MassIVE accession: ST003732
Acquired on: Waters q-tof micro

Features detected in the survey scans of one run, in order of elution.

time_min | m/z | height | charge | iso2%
4.62 | 722.576 | 1.7e3 | - | -
4.62 | 845.628 | 1.4e3 | - | -
4.63 | 806.573 | 1.2e4 | 1 | -
4.63 | 772.515 | 1.1e4 | - | -
4.63 | 387.289 | 5.6e3 | 1 | -
4.63 | 788.491 | 1.9e3 | - | -
4.63 | 762.487 | 3.3e3 | - | -
4.63 | 724.805 | 3.0e3 | - | -
4.63 | 874.645 | 1.4e3 | - | -
4.64 | 611.528 | 1.8e3 | - | -
4.64 | 912.644 | 2.2e3 | 1 | -
4.64 | 762.470 | 2.1e3 | 1 | -
4.64 | 628.538 | 1.8e3 | - | -
4.64 | 845.598 | 1.7e3 | - | -
4.64 | 502.296 | 1.4e3 | - | -
4.64 | 716.534 | 1.0e4 | - | -
4.65 | 844.582 | 2.7e3 | - | -
4.65 | 783.571 | 2.1e3 | - | -
4.65 | 678.509 | 2.1e3 | - | -
4.65 | 802.533 | 1.6e3 | - | -
4.65 | 858.599 | 1.1e4 | 1 | -
4.65 | 390.277 | 4.9e3 | 1 | -
4.65 | 779.575 | 2.0e3 | - | -
4.65 | 613.519 | 3.9e3 | 1 | -
4.65 | 822.631 | 1.9e3 | - | -
4.65 | 774.519 | 1.7e3 | - | -
4.66 | 821.614 | 6.7e3 | - | -
4.66 | 836.537 | 3.9e3 | - | -
4.66 | 822.536 | 2.4e3 | - | -
4.66 | 819.604 | 6.0e3 | - | -
4.66 | 563.505 | 3.4e3 | 1 | -
4.66 | 848.612 | 3.4e3 | - | -
4.66 | 874.574 | 2.8e3 | 1 | -
4.66 | 816.595 | 2.0e3 | - | -
4.67 | 764.616 | 3.4e3 | 1 | -
4.68 | 696.494 | 2.2e3 | 1 | -
4.68 | 533.495 | 1.7e3 | 1 | -
4.68 | 886.628 | 4.4e3 | - | -
4.68 | 848.553 | 3.4e3 | - | -
4.69 | 716.518 | 4.0e3 | - | -
4.69 | 589.519 | 4.0e3 | 1 | -
4.69 | 547.473 | 2.6e3 | 1 | -
4.69 | 722.509 | 2.4e3 | - | -
4.69 | 696.577 | 2.3e3 | - | -
4.69 | 900.574 | 1.8e3 | 1 | -
4.69 | 534.524 | 1.4e3 | - | -
4.69 | 788.556 | 8.0e3 | 1 | -
4.69 | 717.568 | 2.4e3 | - | -
4.69 | 714.586 | 2.2e3 | 1 | -
4.69 | 149.024 | 2.2e3 | - | -
4.69 | 809.558 | 1.7e3 | - | -
4.69 | 338.342 | 1.6e3 | - | -
4.69 | 311.258 | 4.9e3 | 1 | -
4.69 | 791.559 | 1.8e3 | - | -
4.69 | 801.592 | 1.6e3 | - | -
4.70 | 808.567 | 4.8e3 | - | -
4.70 | 582.509 | 3.4e3 | - | -
4.70 | 764.531 | 2.4e3 | - | -
4.70 | 849.630 | 1.7e3 | - | -
4.71 | 664.458 | 1.1e4 | 1 | -
4.71 | 806.564 | 6.0e3 | - | -
4.71 | 708.511 | 3.1e3 | 1 | -
4.71 | 815.562 | 5.3e3 | - | -
4.71 | 839.562 | 4.9e3 | - | -
4.71 | 774.532 | 4.0e3 | - | -
4.71 | 842.591 | 3.4e3 | - | -
4.71 | 850.565 | 3.1e3 | - | -
4.71 | 884.612 | 2.8e3 | - | -
4.71 | 802.571 | 2.0e3 | - | -
4.71 | 743.569 | 5.0e3 | - | -
4.71 | 579.536 | 4.9e3 | - | -
4.71 | 888.567 | 3.0e3 | - | -
4.71 | 843.607 | 1.9e3 | 1 | -
4.71 | 685.434 | 1.6e3 | 1 | -
4.71 | 851.551 | 1.4e3 | - | -
4.72 | 763.540 | 9.2e3 | - | -
4.72 | 840.573 | 8.5e3 | 1 | -
4.72 | 716.555 | 7.7e3 | 1 | -
4.72 | 779.577 | 4.5e3 | - | -
4.72 | 823.604 | 3.7e3 | - | -
4.72 | 655.566 | 3.3e3 | - | -
4.72 | 816.578 | 3.1e3 | - | -
4.72 | 748.519 | 2.5e3 | - | -
4.72 | 611.540 | 2.4e3 | 1 | -
4.72 | 775.545 | 2.2e3 | - | -
4.72 | 721.504 | 1.7e3 | - | -
4.72 | 756.590 | 1.2e4 | - | -
4.72 | 631.565 | 6.8e3 | 1 | -
4.72 | 891.598 | 2.6e3 | 1 | -
4.72 | 797.616 | 2.5e3 | - | -
4.72 | 749.538 | 1.9e3 | - | -
4.72 | 692.572 | 1.6e3 | - | -
4.72 | 844.596 | 1.5e3 | - | -
4.72 | 828.608 | 1.4e3 | - | -
4.72 | 846.635 | 7.5e3 | 1 | 61
4.72 | 728.551 | 6.6e3 | 1 | -
4.72 | 560.502 | 4.0e3 | 1 | -
4.72 | 743.533 | 3.9e3 | - | -
4.72 | 903.597 | 3.5e3 | - | -
4.72 | 585.523 | 2.1e3 | 1 | -
